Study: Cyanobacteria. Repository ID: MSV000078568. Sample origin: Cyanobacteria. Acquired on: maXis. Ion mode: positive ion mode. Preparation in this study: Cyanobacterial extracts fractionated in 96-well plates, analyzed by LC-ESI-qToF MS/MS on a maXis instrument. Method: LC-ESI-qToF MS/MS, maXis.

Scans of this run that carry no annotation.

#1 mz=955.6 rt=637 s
<peaks>
227.0 39
393.2 47
398.2 40
421.2 43
533.3 36
593.3 36
627.5 40
839.6 45
912.1 40
949.4 39
951.7 40
951.9 37
955.6 1000
955.7 55
</peaks>

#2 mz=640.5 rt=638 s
<peaks>
73.0 114
271.9 143
311.3 140
384.3 125
388.9 145
437.1 130
558.5 112
592.4 117
608.8 125
637.9 151
638.0 122
638.5 117
640.4 1000
640.8 171
</peaks>

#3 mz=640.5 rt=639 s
<peaks>
159.0 127
242.9 143
261.1 104
272.2 112
309.1 94
331.2 102
430.9 100
434.8 98
459.3 127
558.6 102
611.4 124
640.4 1000
640.6 116
640.8 133
</peaks>

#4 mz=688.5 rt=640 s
<peaks>
187.1 234
205.1 179
215.1 181
227.0 191
233.1 432
251.1 1000
269.1 632
463.2 193
516.3 348
519.3 245
576.3 315
631.4 630
686.5 360
688.5 621
</peaks>

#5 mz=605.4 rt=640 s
<peaks>
66.2 39
179.1 57
182.9 46
207.1 50
225.1 104
321.1 78
363.1 39
382.2 46
433.2 68
493.3 121
494.3 71
508.5 40
603.4 83
605.4 1000
</peaks>

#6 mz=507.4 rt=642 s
<peaks>
112.0 128
133.0 81
147.1 96
186.9 92
219.2 97
327.2 90
441.3 112
487.3 119
488.3 88
489.3 128
503.8 94
505.3 171
507.4 1000
507.6 85
</peaks>

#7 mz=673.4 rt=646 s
<peaks>
179.1 134
201.0 152
224.1 108
225.1 367
322.2 107
381.2 164
430.9 136
515.4 116
546.4 128
602.4 223
605.4 1000
606.4 395
640.4 177
673.5 144
</peaks>

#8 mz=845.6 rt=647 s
<peaks>
217.1 84
227.0 117
233.1 142
235.1 109
261.1 100
279.1 443
280.1 113
297.1 169
566.9 88
733.5 132
734.5 133
786.6 84
842.6 103
845.6 1000
</peaks>

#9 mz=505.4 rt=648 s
<peaks>
69.9 101
184.9 280
251.9 103
263.1 98
291.9 98
320.9 188
326.2 96
393.2 193
474.8 120
502.5 149
503.4 136
503.4 123
503.5 236
505.3 1000
</peaks>

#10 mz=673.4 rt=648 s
<peaks>
159.0 187
225.1 161
227.0 167
295.0 118
336.9 152
433.3 182
545.4 221
546.4 118
602.4 238
603.4 118
604.3 116
605.4 1000
606.4 375
673.5 167
</peaks>

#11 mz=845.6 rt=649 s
<peaks>
177.1 92
227.0 175
233.1 136
251.1 110
261.1 147
279.1 283
280.1 120
297.1 222
562.4 154
606.4 91
608.9 87
733.5 263
786.6 82
845.6 1000
</peaks>

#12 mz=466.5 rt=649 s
<peaks>
159.0 54
242.3 69
243.2 64
312.1 63
329.0 60
332.8 60
374.0 60
386.7 63
400.8 62
401.1 54
464.5 89
466.3 77
466.5 1000
466.7 76
</peaks>

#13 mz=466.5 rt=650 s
<peaks>
198.9 66
212.2 59
226.9 60
242.8 66
264.9 66
294.9 66
336.5 62
352.8 72
382.1 68
437.8 63
464.3 75
466.2 65
466.5 1000
466.6 131
</peaks>

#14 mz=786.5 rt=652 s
<peaks>
227.0 217
242.9 92
254.2 91
263.1 81
318.2 94
346.2 189
347.2 79
362.9 125
726.5 121
727.5 132
728.5 95
783.5 103
784.6 81
786.5 1000
</peaks>

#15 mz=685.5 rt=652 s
<peaks>
110.2 353
175.1 418
226.9 582
288.1 405
308.1 627
362.9 412
404.2 497
516.3 569
519.4 706
520.4 673
576.4 379
628.4 582
683.5 1000
685.4 843
</peaks>

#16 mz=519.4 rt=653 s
<peaks>
159.0 13
216.9 16
227.0 12
249.1 12
270.3 14
285.1 12
407.2 45
460.4 13
487.6 12
517.4 13
517.5 12
519.3 14
519.4 1000
519.5 16
</peaks>

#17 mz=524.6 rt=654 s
<peaks>
480.5 64
521.4 187
522.4 72
522.6 1000
522.7 36
524.6 93
</peaks>

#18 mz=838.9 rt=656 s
<peaks>
159.0 160
227.0 1000
228.0 140
279.1 194
294.9 140
297.1 149
362.9 165
364.9 149
430.9 279
498.9 199
566.9 268
702.9 268
770.8 135
838.6 156
</peaks>

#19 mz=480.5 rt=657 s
<peaks>
186.9 32
202.6 37
205.4 37
218.1 34
227.0 32
228.2 34
256.3 101
345.2 42
368.7 32
415.2 32
415.4 40
464.5 38
480.3 38
480.5 1000
</peaks>

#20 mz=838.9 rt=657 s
<peaks>
70.8 71
121.1 73
159.0 168
227.0 1000
233.1 70
297.1 129
362.9 114
430.9 201
498.9 164
566.9 148
634.9 93
702.9 155
713.2 71
770.8 166
</peaks>

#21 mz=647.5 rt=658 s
<peaks>
54.9 74
282.3 77
311.3 72
419.2 74
423.2 118
424.2 78
430.9 74
442.9 75
514.9 74
523.3 74
535.3 154
554.8 69
647.4 1000
647.8 100
</peaks>

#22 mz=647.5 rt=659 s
<peaks>
60.9 24
159.0 26
375.9 27
405.2 48
423.2 28
517.3 26
519.4 25
535.3 130
536.3 32
536.5 27
569.8 24
611.4 27
645.5 35
647.4 1000
</peaks>

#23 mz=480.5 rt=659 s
<peaks>
81.4 40
228.2 53
256.3 105
276.9 40
284.3 56
294.1 55
312.3 36
371.2 36
417.0 36
421.2 39
442.3 43
446.3 37
480.4 56
480.5 1000
</peaks>

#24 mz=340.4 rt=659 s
<peaks>
144.1 63
157.1 52
167.4 51
177.1 66
186.2 54
239.2 51
240.3 54
243.0 50
263.1 56
270.3 52
315.2 59
334.5 56
340.2 63
340.4 1000
</peaks>

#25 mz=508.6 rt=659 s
<peaks>
67.4 93
135.0 97
256.3 109
270.3 143
281.1 99
341.0 91
371.3 103
373.2 196
411.3 117
466.8 103
488.8 93
505.3 91
505.5 89
508.6 1000
</peaks>

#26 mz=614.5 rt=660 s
<peaks>
159.0 27
226.9 78
268.0 25
311.9 23
334.1 31
372.2 43
390.2 95
391.2 29
502.3 179
503.3 116
611.4 42
611.9 60
612.4 46
614.4 1000
</peaks>

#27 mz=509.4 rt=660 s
<peaks>
159.0 79
172.1 80
226.9 74
245.3 74
277.3 99
306.9 137
312.8 80
397.2 84
465.1 89
471.8 75
506.4 77
509.2 77
509.4 1000
509.6 253
</peaks>

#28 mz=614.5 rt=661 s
<peaks>
258.2 11
316.1 16
372.2 21
390.2 86
391.2 18
428.2 17
429.2 16
502.3 236
502.5 12
503.3 49
504.3 14
611.4 13
611.9 16
614.4 1000
</peaks>

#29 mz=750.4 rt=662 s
<peaks>
159.0 146
227.0 102
614.4 201
615.4 113
670.6 107
709.4 1000
710.4 522
711.4 598
712.4 229
746.8 297
747.6 192
748.5 102
748.6 175
750.5 142
</peaks>

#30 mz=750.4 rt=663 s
<peaks>
211.3 108
227.0 272
362.9 113
614.4 354
615.4 151
693.3 200
709.4 1000
710.4 590
711.4 656
712.4 123
746.9 193
747.8 250
750.5 136
750.5 125
</peaks>

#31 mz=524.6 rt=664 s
<peaks>
95.4 37
184.9 46
252.9 47
270.3 42
320.9 43
388.8 61
410.1 37
480.5 129
481.5 55
521.4 38
522.6 1000
522.7 47
524.6 151
524.8 62
</peaks>

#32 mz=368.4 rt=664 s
<peaks>
119.8 28
128.9 26
178.3 28
203.5 29
252.9 32
282.3 675
283.3 260
298.3 37
308.3 93
309.3 30
326.3 443
327.3 75
368.4 1000
368.4 33
</peaks>

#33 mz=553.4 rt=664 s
<peaks>
441.2 95
442.2 59
487.9 31
497.3 1000
498.3 383
499.3 151
550.6 62
553.3 37
553.4 53
</peaks>

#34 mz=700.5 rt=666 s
<peaks>
159.0 205
227.0 1000
274.1 203
320.2 319
348.2 163
362.9 523
430.9 620
431.9 179
459.3 232
460.3 177
498.9 241
589.4 228
640.5 167
700.5 913
</peaks>

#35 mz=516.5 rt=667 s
<peaks>
73.9 189
159.0 173
182.1 228
226.9 209
305.2 193
320.9 268
407.2 339
420.9 181
450.0 177
471.4 177
487.5 205
514.5 319
516.4 280
516.5 1000
</peaks>

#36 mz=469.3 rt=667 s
<peaks>
135.0 90
185.9 95
201.0 75
226.9 90
351.2 105
466.3 110
466.4 75
466.5 790
467.3 82
467.4 117
467.5 372
469.2 73
469.3 1000
469.7 85
</peaks>

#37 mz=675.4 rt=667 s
<peaks>
201.0 84
237.1 84
253.9 95
262.9 81
404.9 79
430.9 143
496.2 88
540.9 111
551.3 117
566.9 91
640.4 147
673.4 124
673.5 82
675.4 1000
</peaks>

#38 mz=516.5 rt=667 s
<peaks>
159.0 123
169.0 134
197.1 128
227.0 128
242.3 137
243.9 153
255.1 161
408.3 150
464.3 131
490.4 139
514.5 265
514.6 134
516.5 1000
516.6 126
</peaks>

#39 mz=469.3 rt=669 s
<peaks>
165.3 61
269.0 64
350.1 81
352.8 60
421.4 60
453.8 58
455.8 61
464.7 58
466.5 430
466.8 60
467.3 70
467.5 405
467.8 99
469.3 1000
</peaks>

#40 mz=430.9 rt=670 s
<peaks>
115.6 90
141.9 56
159.0 114
160.0 92
226.7 68
227.0 1000
228.0 139
250.0 76
311.3 90
333.2 58
361.3 70
364.9 71
428.3 81
429.2 59
</peaks>

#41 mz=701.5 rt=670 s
<peaks>
159.0 385
227.0 1000
282.5 117
294.9 143
362.9 343
430.9 979
498.9 178
528.3 133
566.9 254
589.4 141
640.5 129
669.5 184
699.0 153
701.5 904
</peaks>

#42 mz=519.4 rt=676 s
<peaks>
200.9 152
202.1 137
227.0 251
243.9 132
270.3 214
313.2 152
334.8 132
407.2 292
408.2 178
516.4 234
516.5 713
517.4 149
517.5 488
519.4 1000
</peaks>

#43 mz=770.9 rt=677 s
<peaks>
97.1 115
159.0 584
215.6 130
227.0 1000
228.0 146
294.9 166
362.9 597
378.9 126
430.9 712
498.9 354
566.9 546
602.2 113
634.9 451
770.8 161
</peaks>

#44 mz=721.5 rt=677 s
<peaks>
221.1 171
265.1 147
267.1 217
281.2 97
362.9 194
420.9 136
549.3 117
637.5 99
661.5 127
685.4 248
718.8 223
719.5 442
719.8 253
721.5 1000
</peaks>

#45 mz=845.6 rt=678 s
<peaks>
227.0 103
233.1 86
235.1 47
251.1 51
269.1 45
279.1 358
280.1 73
297.1 150
561.3 54
673.5 49
734.5 47
785.6 65
786.6 70
845.6 1000
</peaks>

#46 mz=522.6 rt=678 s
<peaks>
184.9 64
185.9 27
227.0 43
270.3 56
315.2 26
388.9 33
391.0 26
463.1 26
480.5 33
514.2 26
519.4 119
520.4 47
520.6 81
522.6 1000
</peaks>

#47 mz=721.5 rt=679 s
<peaks>
159.0 205
221.1 314
227.0 224
239.1 173
249.1 147
265.1 145
267.1 262
430.9 179
608.3 162
609.3 196
661.5 143
718.8 245
719.5 491
721.5 1000
</peaks>

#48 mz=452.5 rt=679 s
<peaks>
129.4 90
139.1 79
226.3 118
226.9 88
227.2 103
261.0 103
265.1 81
284.3 96
404.3 83
421.4 94
449.4 88
450.4 81
452.3 100
452.5 1000
</peaks>

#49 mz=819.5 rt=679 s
<peaks>
159.0 113
226.9 692
259.1 275
277.1 251
323.1 304
338.2 113
362.9 141
430.9 172
447.9 124
759.5 195
760.5 157
816.6 189
817.6 251
819.5 1000
</peaks>

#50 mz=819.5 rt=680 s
<peaks>
227.0 318
260.1 144
283.1 165
306.1 155
323.1 328
339.1 159
362.9 183
379.2 196
587.4 138
705.4 165
759.5 330
816.6 276
817.6 250
819.5 1000
</peaks>

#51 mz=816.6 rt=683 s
<peaks>
227.0 208
259.1 393
277.1 354
287.1 293
293.2 299
323.1 375
362.9 417
647.4 230
757.5 261
759.5 352
760.5 257
813.6 279
814.6 466
816.6 1000
</peaks>

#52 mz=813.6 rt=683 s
<peaks>
227.0 195
259.1 179
277.1 177
293.2 164
305.1 281
323.1 179
362.2 218
398.8 143
440.2 164
644.4 203
757.5 146
810.5 265
811.6 205
813.6 1000
</peaks>

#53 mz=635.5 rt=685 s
<peaks>
159.0 74
227.0 144
294.9 31
362.9 185
409.2 30
411.2 32
430.9 135
431.9 29
498.9 35
521.3 38
523.3 77
632.4 26
633.4 280
635.5 1000
</peaks>

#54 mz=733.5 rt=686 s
<peaks>
159.0 81
207.1 54
227.0 272
279.1 80
280.1 43
430.9 82
510.2 53
561.3 76
617.4 47
621.4 151
622.4 43
673.5 81
731.5 65
733.5 1000
</peaks>

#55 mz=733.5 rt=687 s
<peaks>
159.0 46
207.1 48
227.0 133
235.1 74
261.1 46
279.1 103
362.9 48
430.9 97
561.3 74
621.4 61
674.5 60
730.5 79
731.5 70
733.5 1000
</peaks>

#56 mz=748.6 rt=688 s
<peaks>
227.0 233
228.1 157
341.2 160
577.4 106
688.5 246
689.5 140
709.4 825
710.4 352
711.4 348
712.4 201
745.6 111
745.6 105
746.9 154
748.5 1000
</peaks>

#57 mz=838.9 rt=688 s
<peaks>
149.1 69
159.0 124
222.1 80
227.0 1000
264.9 65
279.1 89
362.9 148
430.9 161
479.3 64
498.9 158
566.9 167
702.9 167
838.6 93
838.8 103
</peaks>

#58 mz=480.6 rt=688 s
<peaks>
227.0 61
228.2 63
229.2 64
251.3 79
256.3 132
291.1 61
323.3 61
413.1 69
413.3 73
439.3 73
447.1 63
478.5 61
478.8 63
480.5 1000
</peaks>

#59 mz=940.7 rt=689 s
<peaks>
146.1 226
159.0 144
227.0 560
294.9 151
362.9 178
430.9 149
498.9 221
570.0 109
634.9 169
702.9 149
733.5 122
802.8 122
832.6 140
940.7 1000
</peaks>

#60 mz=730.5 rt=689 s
<peaks>
207.1 223
217.1 274
233.1 251
235.1 274
261.1 240
279.1 1000
280.1 209
297.1 202
561.3 506
621.4 422
673.5 835
674.5 375
728.5 316
730.5 645
</peaks>

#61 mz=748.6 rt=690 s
<peaks>
113.1 100
226.9 175
228.1 147
312.2 111
430.9 132
576.4 226
636.4 124
688.5 348
709.4 806
710.4 392
711.4 245
712.4 140
746.6 130
748.5 1000
</peaks>

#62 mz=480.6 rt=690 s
<peaks>
213.7 67
217.1 67
219.2 77
243.9 74
252.9 72
254.3 72
381.3 74
390.3 66
441.3 67
477.3 80
478.6 72
479.0 88
480.4 67
480.6 1000
</peaks>

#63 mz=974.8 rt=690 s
<peaks>
159.0 113
227.0 1000
247.1 113
281.1 101
294.9 154
337.0 123
362.9 559
430.9 295
566.9 214
634.9 176
702.9 220
770.9 137
838.8 301
906.8 121
</peaks>

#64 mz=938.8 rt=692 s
<peaks>
159.0 167
227.0 1000
243.9 118
352.9 120
362.9 241
374.1 169
430.9 229
483.4 148
634.9 287
702.9 126
733.5 124
770.9 122
880.6 169
935.7 120
</peaks>

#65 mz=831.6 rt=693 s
<peaks>
159.0 130
227.0 279
328.2 114
607.3 112
656.4 101
719.5 349
720.5 129
759.6 175
760.6 311
761.6 104
769.5 104
828.6 163
829.6 182
831.6 1000
</peaks>

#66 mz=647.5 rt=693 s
<peaks>
159.0 106
169.5 112
193.0 171
227.0 125
286.1 157
304.2 106
350.2 108
429.0 108
447.9 137
520.6 127
535.3 267
536.3 137
645.5 120
647.4 1000
</peaks>

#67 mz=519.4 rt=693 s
<peaks>
159.0 130
227.0 125
228.2 117
240.3 130
253.3 143
272.3 127
315.0 117
385.2 120
492.4 122
501.4 164
516.3 320
516.5 135
519.4 1000
519.6 146
</peaks>

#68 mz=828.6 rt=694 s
<peaks>
227.0 485
334.2 280
374.2 188
375.2 180
656.5 216
719.6 342
759.7 679
760.7 340
761.7 194
768.7 212
769.7 184
770.7 216
771.7 231
828.7 1000
</peaks>

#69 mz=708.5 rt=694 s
<peaks>
227.0 337
431.0 136
434.0 122
439.3 222
495.4 962
496.4 677
497.3 148
551.4 465
552.4 267
607.5 168
663.6 1000
664.6 275
706.6 122
708.6 862
</peaks>

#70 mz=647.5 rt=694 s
<peaks>
165.1 134
193.1 147
211.1 150
230.1 79
286.2 91
304.2 131
305.2 101
325.3 84
475.4 121
535.4 180
536.5 82
587.5 121
645.6 150
647.6 1000
</peaks>

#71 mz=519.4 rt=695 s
<peaks>
121.1 333
159.0 369
203.3 291
227.0 383
237.2 305
270.4 830
312.4 354
313.2 319
388.9 383
431.0 305
488.1 326
503.2 312
516.6 333
519.5 1000
</peaks>

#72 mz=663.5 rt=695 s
<peaks>
159.0 217
227.0 1000
337.2 379
363.0 327
383.2 243
420.4 561
431.0 217
439.3 208
495.3 786
496.4 327
550.5 425
607.5 321
661.6 361
663.6 931
</peaks>

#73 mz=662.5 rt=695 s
<peaks>
227.0 151
308.2 60
363.0 65
384.2 62
420.4 99
421.4 76
439.3 126
448.4 64
495.3 167
496.3 142
524.9 75
550.5 146
662.6 1000
662.7 68
</peaks>

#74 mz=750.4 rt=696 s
<peaks>
159.0 99
227.0 154
431.0 97
685.5 1000
686.6 293
709.5 726
710.5 138
711.5 164
712.5 105
713.5 91
746.7 132
747.0 112
747.6 140
748.6 280
</peaks>

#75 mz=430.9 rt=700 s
<peaks>
91.0 117
123.1 72
159.0 190
161.0 72
184.9 77
203.1 94
227.0 1000
228.0 73
252.9 72
294.9 197
363.2 129
386.3 94
428.3 115
431.2 77
</peaks>

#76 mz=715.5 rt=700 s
<peaks>
159.0 117
206.1 123
226.9 274
382.4 121
445.0 111
447.9 136
535.3 249
537.3 109
566.9 109
591.4 119
647.4 1000
648.4 437
649.5 419
650.9 109
</peaks>

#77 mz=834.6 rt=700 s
<peaks>
159.0 303
227.0 297
295.1 173
362.9 145
566.9 222
640.4 121
702.9 142
719.5 130
770.5 119
771.6 138
830.6 311
831.6 1000
832.6 528
834.5 385
</peaks>

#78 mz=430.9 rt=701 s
<peaks>
53.8 44
75.7 41
79.0 47
159.0 157
161.0 50
161.0 54
166.3 53
227.0 1000
228.0 97
228.9 42
294.9 51
311.3 45
362.9 121
429.4 40
</peaks>

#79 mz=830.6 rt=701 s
<peaks>
267.1 93
277.1 122
295.1 111
334.2 228
335.2 95
352.2 140
656.4 126
658.4 121
759.6 188
760.6 178
770.5 199
771.6 154
828.6 672
830.6 1000
</peaks>

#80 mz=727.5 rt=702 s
<peaks>
685.4 1000
686.4 377
687.4 125
</peaks>

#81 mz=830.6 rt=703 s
<peaks>
277.1 74
295.1 102
334.2 408
598.4 81
656.4 91
658.4 125
710.5 76
718.5 90
759.6 243
768.5 127
770.5 203
771.6 129
828.6 310
830.6 1000
</peaks>

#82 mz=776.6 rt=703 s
<peaks>
118.1 153
147.1 159
159.0 209
193.1 159
203.1 139
215.2 147
226.9 297
551.3 150
663.4 320
664.4 207
773.3 173
773.9 167
774.9 221
776.5 1000
</peaks>

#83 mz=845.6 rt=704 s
<peaks>
159.0 163
207.1 175
227.0 204
279.1 526
280.1 181
297.1 171
430.9 200
673.5 184
783.6 229
784.6 165
785.6 173
842.6 122
843.6 348
845.6 1000
</peaks>

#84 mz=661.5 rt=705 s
<peaks>
135.1 59
179.1 62
226.9 133
242.6 58
377.2 85
378.2 67
395.2 76
439.2 62
486.4 62
495.3 63
549.3 76
551.3 62
658.5 104
661.5 1000
</peaks>

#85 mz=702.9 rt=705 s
<peaks>
159.0 271
190.1 104
226.2 108
227.0 919
352.0 116
362.9 526
430.9 1000
495.3 143
498.9 265
566.9 326
567.2 96
698.5 102
699.0 234
702.5 140
</peaks>

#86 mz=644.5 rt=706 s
<peaks>
159.0 227
193.0 191
349.1 211
363.2 154
391.3 316
392.3 174
423.2 338
424.2 145
475.3 184
479.3 346
535.3 1000
536.3 236
587.4 193
644.5 443
</peaks>

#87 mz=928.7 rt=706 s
<peaks>
216.9 195
308.2 202
323.1 361
349.1 249
362.9 253
430.9 245
725.1 206
759.6 202
924.7 242
926.7 390
927.2 325
928.6 1000
928.7 747
928.8 238
</peaks>

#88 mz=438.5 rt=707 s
<peaks>
149.0 69
186.9 62
214.3 72
237.4 62
270.3 62
286.0 65
301.2 62
305.0 65
329.1 67
371.2 117
372.2 65
395.3 67
438.2 72
438.5 1000
</peaks>

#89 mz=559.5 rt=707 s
<peaks>
159.0 97
216.9 135
226.9 270
352.8 91
449.3 95
521.8 91
556.3 91
556.4 91
556.6 100
557.3 119
559.2 108
559.4 305
559.5 1000
559.7 97
</peaks>

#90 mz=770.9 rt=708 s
<peaks>
159.0 125
227.0 1000
227.9 129
269.1 118
362.9 143
363.9 120
430.9 306
498.9 475
533.3 118
534.3 118
551.3 176
566.9 264
634.9 255
770.6 528
</peaks>

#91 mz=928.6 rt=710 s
<peaks>
159.0 102
226.9 103
305.1 108
323.1 278
326.2 127
344.2 128
372.2 157
390.2 235
563.4 101
868.6 191
869.6 178
870.6 145
871.6 214
928.6 1000
</peaks>
